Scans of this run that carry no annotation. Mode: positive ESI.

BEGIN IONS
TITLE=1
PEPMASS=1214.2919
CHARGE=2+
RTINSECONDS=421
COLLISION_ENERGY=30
184.073 100
185.077 5
500.318 8
524.314 8
641.456 35
642.458 13
765.450 14
766.457 6
802.535 13
803.540 4
824.522 22
825.519 11
END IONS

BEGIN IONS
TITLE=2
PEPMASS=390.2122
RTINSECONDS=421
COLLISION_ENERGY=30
67.047 15
71.086 15
137.842 16
149.023 100
377.417 18
END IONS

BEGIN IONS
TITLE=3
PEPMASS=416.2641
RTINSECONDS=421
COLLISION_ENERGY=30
52.700 98
60.133 94
79.777 89
119.085 91
148.109 100
END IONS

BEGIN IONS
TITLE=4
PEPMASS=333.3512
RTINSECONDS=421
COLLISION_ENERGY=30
52.913 88
95.086 94
122.589 100
END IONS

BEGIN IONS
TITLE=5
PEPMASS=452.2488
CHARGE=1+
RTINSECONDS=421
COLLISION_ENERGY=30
51.713 92
52.126 90
94.825 100
133.411 92
143.329 91
250.582 98
263.780 86
309.177 100
393.208 95
END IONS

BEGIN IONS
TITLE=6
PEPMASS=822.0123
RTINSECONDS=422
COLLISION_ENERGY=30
86.096 6
184.073 100
500.314 5
524.314 5
END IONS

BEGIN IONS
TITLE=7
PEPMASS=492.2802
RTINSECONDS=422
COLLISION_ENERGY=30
250.197 100
260.171 80
263.250 71
287.968 76
END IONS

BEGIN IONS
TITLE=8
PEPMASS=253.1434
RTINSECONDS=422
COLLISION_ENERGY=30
66.010 90
68.135 94
69.479 100
79.807 79
151.238 93
END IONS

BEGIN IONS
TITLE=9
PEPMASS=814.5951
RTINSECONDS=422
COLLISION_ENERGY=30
86.096 6
184.073 100
185.077 5
END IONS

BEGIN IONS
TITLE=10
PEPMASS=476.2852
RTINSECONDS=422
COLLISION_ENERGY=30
57.004 100
68.160 90
93.443 85
101.408 87
126.076 82
129.504 93
210.958 85
END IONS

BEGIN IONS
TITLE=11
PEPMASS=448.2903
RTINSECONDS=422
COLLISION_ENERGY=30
51.362 86
63.406 87
68.649 87
74.546 92
115.822 81
118.819 84
219.706 94
224.522 100
END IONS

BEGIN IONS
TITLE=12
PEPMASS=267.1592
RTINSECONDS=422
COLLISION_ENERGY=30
108.536 100
END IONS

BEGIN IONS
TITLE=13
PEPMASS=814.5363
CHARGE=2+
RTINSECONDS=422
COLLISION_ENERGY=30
184.073 100
185.077 4
641.453 6
642.456 7
END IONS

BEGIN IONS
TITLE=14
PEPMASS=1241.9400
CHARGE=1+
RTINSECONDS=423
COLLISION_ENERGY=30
184.073 100
185.078 6
285.307 4
568.432 4
END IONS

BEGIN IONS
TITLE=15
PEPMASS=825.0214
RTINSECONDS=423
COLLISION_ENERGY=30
146.982 66
184.073 18
619.472 7
641.454 100
642.457 42
765.446 21
766.450 10
END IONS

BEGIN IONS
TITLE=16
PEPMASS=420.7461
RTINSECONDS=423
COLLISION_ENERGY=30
70.088 80
111.150 80
287.988 87
317.180 100
END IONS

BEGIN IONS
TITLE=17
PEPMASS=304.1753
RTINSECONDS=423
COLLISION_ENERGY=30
53.209 84
67.476 88
82.310 93
99.476 85
100.665 100
227.637 98
255.010 89
266.506 99
END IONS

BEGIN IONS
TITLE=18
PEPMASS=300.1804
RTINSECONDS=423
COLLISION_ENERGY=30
59.271 84
71.228 85
80.627 79
82.343 95
110.343 79
116.335 100
END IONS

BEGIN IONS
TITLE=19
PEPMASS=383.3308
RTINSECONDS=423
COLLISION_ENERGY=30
52.312 23
54.808 20
74.270 21
223.276 20
346.626 22
383.329 100
END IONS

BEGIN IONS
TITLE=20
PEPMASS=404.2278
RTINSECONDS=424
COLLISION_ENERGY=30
54.205 96
74.961 91
189.954 100
END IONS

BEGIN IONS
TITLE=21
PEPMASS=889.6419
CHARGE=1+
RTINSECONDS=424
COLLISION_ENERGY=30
130.988 24
152.120 24
184.074 100
481.839 24
END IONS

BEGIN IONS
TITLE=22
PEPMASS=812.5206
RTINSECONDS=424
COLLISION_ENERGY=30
86.096 6
146.982 10
184.073 100
629.452 14
641.451 4
753.452 5
END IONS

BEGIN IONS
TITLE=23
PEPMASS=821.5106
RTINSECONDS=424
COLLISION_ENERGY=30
86.096 12
124.999 8
156.877 4
181.027 6
184.073 100
341.178 7
440.334 4
471.169 4
500.316 19
524.314 18
525.317 6
END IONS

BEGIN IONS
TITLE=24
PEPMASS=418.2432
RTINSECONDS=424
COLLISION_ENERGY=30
52.535 100
53.999 98
61.532 85
75.287 85
158.902 88
END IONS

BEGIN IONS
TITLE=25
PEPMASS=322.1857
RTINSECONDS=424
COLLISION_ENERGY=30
79.948 82
82.247 100
128.001 77
232.008 83
END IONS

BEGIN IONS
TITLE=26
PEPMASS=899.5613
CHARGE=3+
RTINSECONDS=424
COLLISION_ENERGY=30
202.108 52
210.503 20
211.312 19
216.123 100
258.273 21
298.204 27
761.154 37
899.564 92
1265.780 25
2078.246 27
END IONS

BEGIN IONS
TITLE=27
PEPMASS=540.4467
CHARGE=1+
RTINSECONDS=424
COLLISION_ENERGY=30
74.913 53
89.060 76
123.116 59
133.086 100
202.108 85
374.310 49
END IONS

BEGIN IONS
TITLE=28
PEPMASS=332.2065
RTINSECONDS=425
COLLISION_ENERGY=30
63.515 67
72.625 68
169.086 100
282.167 74
END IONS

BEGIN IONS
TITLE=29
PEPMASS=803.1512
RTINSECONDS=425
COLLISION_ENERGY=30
184.073 100
185.077 5
END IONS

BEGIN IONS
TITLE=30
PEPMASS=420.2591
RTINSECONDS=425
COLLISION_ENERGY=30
54.903 94
95.069 77
202.902 80
341.180 100
380.469 85
END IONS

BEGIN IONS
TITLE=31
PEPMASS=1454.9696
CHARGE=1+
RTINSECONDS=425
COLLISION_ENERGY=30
184.073 100
488.794 24
781.458 22
848.624 22
END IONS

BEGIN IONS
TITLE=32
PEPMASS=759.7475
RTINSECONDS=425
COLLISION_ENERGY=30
81.070 41
84.081 39
119.111 33
123.117 38
184.073 58
202.109 44
237.833 32
250.006 33
302.361 34
618.517 100
619.472 53
736.056 37
747.322 32
END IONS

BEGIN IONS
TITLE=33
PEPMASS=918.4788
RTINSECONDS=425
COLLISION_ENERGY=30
184.074 72
300.014 100
392.313 14
491.594 15
500.313 36
524.312 41
819.700 15
END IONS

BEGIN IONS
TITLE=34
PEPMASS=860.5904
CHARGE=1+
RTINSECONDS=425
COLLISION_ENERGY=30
184.073 100
802.532 5
END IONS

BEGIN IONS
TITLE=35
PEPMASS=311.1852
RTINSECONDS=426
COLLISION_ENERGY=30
52.560 97
89.190 86
90.197 100
101.984 78
108.296 79
137.476 97
END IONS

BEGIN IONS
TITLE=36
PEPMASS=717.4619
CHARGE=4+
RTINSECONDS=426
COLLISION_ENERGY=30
202.108 19
216.123 43
284.683 18
325.720 17
426.271 17
476.314 25
533.332 20
545.010 14
568.375 16
663.685 27
717.455 100
1801.959 20
END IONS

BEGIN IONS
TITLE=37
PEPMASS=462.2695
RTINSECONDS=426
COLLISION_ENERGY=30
68.648 99
90.095 89
141.033 100
END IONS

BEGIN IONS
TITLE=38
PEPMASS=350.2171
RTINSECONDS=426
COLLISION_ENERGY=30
52.081 90
57.326 86
75.954 84
93.313 78
99.469 75
126.207 86
144.481 74
147.393 100
154.683 81
276.365 93
END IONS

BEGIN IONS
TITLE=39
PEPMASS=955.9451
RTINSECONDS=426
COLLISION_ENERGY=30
123.117 64
166.160 41
184.169 77
202.107 76
216.123 100
284.187 27
285.182 69
286.186 14
298.202 17
302.195 17
325.722 23
367.259 34
426.274 30
476.319 20
485.285 24
517.352 16
545.963 13
567.359 16
567.869 13
568.367 33
768.470 30
955.949 24
END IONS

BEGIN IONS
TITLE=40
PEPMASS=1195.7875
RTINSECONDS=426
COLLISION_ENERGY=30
184.074 100
641.456 20
END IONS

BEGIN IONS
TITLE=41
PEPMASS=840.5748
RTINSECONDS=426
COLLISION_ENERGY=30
162.956 13
184.073 100
781.422 5
END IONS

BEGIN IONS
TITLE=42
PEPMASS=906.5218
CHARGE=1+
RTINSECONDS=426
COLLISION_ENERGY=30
137.060 12
146.982 31
184.074 33
608.416 11
641.453 100
642.458 11
765.453 30
766.472 13
824.518 36
END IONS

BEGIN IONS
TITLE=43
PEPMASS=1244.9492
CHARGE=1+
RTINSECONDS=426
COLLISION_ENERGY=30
184.073 100
401.102 30
438.032 25
460.975 23
638.548 24
713.854 27
986.634 26
END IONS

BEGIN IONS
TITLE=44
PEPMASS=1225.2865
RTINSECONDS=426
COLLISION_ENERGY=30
146.982 26
184.074 18
619.463 8
641.454 100
642.460 27
725.817 9
739.808 8
765.446 28
824.510 19
END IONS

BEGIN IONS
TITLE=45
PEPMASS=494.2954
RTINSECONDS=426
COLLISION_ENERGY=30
54.419 74
64.595 90
64.964 100
74.422 88
82.685 81
83.706 90
134.345 87
302.574 86
400.564 94
END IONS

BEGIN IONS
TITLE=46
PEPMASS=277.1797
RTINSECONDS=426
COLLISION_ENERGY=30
51.736 98
216.732 96
259.938 100
END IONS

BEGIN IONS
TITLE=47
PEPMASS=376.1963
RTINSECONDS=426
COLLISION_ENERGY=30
62.923 92
73.789 89
76.617 94
113.059 100
295.536 93
END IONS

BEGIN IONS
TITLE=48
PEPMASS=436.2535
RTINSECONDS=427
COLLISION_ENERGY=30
101.060 37
122.639 37
149.024 100
220.689 45
END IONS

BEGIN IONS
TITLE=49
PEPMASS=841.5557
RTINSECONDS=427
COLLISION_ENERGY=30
162.957 8
184.052 5
184.073 100
185.077 8
782.422 5
END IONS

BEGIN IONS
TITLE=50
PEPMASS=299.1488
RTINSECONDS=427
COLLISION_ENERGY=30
56.692 89
79.837 89
98.257 100
106.022 90
224.479 78
END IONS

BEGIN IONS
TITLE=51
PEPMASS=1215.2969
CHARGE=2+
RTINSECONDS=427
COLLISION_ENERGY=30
184.074 100
190.163 19
347.759 16
641.457 35
642.464 18
765.448 20
824.523 21
END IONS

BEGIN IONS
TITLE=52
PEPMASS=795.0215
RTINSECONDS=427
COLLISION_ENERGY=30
86.096 7
134.934 6
184.073 100
185.077 22
186.078 18
200.786 6
553.758 6
712.255 8
END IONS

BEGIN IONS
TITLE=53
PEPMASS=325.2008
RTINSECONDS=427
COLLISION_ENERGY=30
71.818 91
113.395 100
187.431 90
307.149 92
END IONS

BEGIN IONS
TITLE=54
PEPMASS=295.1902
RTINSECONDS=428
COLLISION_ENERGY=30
52.363 83
57.270 100
61.275 87
76.367 78
110.031 84
139.654 92
153.455 78
166.918 78
END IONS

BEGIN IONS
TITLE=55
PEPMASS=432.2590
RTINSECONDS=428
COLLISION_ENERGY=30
64.330 36
68.805 34
88.112 100
90.142 36
119.086 35
128.243 33
129.294 34
130.495 32
148.204 37
162.643 42
209.951 40
END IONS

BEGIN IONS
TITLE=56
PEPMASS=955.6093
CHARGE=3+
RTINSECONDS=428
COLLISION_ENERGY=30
202.107 35
216.124 24
284.187 11
285.182 23
298.200 14
385.276 15
485.285 19
529.654 11
533.339 15
568.361 16
629.942 11
768.470 18
797.627 11
817.882 15
823.153 10
884.246 19
884.576 27
884.916 12
955.608 100
1151.745 14
1434.876 16
2043.306 13
END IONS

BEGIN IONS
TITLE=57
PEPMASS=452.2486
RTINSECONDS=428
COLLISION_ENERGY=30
51.052 100
89.059 79
133.086 91
239.153 98
256.763 69
END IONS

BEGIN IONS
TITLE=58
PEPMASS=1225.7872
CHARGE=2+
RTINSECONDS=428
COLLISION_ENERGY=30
184.073 50
188.747 50
302.763 46
576.638 51
641.454 100
765.448 68
824.526 99
825.533 65
END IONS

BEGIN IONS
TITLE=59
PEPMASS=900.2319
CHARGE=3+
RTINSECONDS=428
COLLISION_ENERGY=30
202.107 27
216.123 100
217.126 16
284.186 12
285.183 27
298.202 15
367.257 11
391.747 10
485.284 11
499.303 12
500.314 11
533.333 15
533.837 10
734.141 11
768.462 15
828.188 17
828.524 19
900.234 74
958.621 10
982.606 11
1200.763 13
1549.952 12
END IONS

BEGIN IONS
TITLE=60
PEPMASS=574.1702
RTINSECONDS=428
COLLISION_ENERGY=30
111.044 71
131.861 73
159.183 59
202.108 100
283.886 87
END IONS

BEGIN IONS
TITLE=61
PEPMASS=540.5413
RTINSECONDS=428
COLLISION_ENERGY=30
81.070 33
89.060 50
123.117 53
133.086 100
143.095 42
202.108 58
216.125 50
285.183 38
325.724 53
338.177 35
END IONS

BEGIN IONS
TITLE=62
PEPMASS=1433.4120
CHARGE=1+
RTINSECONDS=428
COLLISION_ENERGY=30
166.159 52
184.073 35
184.170 79
202.107 45
216.122 29
222.880 21
285.182 82
298.201 34
324.216 19
413.831 22
485.287 33
1033.699 26
1097.478 24
1109.373 20
1433.414 100
END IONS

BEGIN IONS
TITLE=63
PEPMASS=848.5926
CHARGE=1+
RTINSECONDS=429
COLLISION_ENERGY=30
146.982 4
184.073 100
665.463 8
END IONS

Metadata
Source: Caenorhabditis elegans
Acquired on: Thermo Orbitrap ID-X Tribrid
This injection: time: day 1 adult; material: whole worms (day 1 adults); genotype: wild type; method: positive mode lipidomics, C18; medium: NGM plates with OP50, 51 mM NaCl; chromatography: Reversed phase; Thermo Accucore Vanquish C18+ UHPLC (100 x 2.1mm, 1.5um)
Project: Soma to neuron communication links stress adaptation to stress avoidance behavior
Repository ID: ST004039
